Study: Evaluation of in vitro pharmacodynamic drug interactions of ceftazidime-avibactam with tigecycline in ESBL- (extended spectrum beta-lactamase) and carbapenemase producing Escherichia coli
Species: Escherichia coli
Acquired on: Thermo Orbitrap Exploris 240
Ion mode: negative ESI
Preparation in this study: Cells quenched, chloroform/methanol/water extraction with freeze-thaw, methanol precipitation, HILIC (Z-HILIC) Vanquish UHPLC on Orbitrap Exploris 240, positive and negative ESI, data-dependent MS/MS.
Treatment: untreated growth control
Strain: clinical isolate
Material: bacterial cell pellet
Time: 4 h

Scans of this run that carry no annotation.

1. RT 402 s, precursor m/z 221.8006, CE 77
m/z 50.6981 ... 115; 52.7101 ... 128; 67.5704 ... 101; 78.6226 ... 117; 85.3655 ... 124; 123.9024 ... 999; 147.6387 ... 101; 177.2418 ... 103; 184.1021 ... 104; 193.9155 ... 118

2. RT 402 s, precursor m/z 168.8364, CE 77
m/z 55.2800 ... 14; 84.3510 ... 12; 108.3335 ... 15; 145.8059 ... 14; 168.8365 ... 999

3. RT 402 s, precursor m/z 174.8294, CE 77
m/z 53.6077 ... 37; 81.1904 ... 41; 98.1501 ... 38; 111.6683 ... 40; 115.2390 ... 40; 117.3281 ... 39; 174.8287 ... 999

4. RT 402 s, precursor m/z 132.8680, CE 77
m/z 76.0357 ... 14; 132.8681 ... 999

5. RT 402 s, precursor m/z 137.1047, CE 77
m/z 57.9901 ... 37; 99.9257 ... 40; 137.1047 ... 999

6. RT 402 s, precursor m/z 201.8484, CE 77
m/z 59.0140 ... 651; 60.0175 ... 72; 61.9885 ... 999; 65.9494 ... 53

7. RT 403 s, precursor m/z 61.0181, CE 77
m/z 61.0182 ... 999

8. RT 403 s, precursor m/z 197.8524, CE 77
m/z 45.9936 ... 27; 61.9885 ... 999; 197.8511 ... 21

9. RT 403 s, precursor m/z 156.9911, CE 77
m/z 59.0139 ... 999; 112.9232 ... 62; 140.0859 ... 60

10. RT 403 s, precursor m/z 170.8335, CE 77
m/z 40.9210 ... 9; 170.8335 ... 999

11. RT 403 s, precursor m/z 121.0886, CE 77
m/z 68.7696 ... 10; 121.0887 ... 999

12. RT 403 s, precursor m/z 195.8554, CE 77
m/z 61.9885 ... 999; 90.0002 ... 21; 116.0054 ... 22; 163.2101 ... 20; 195.8558 ... 36
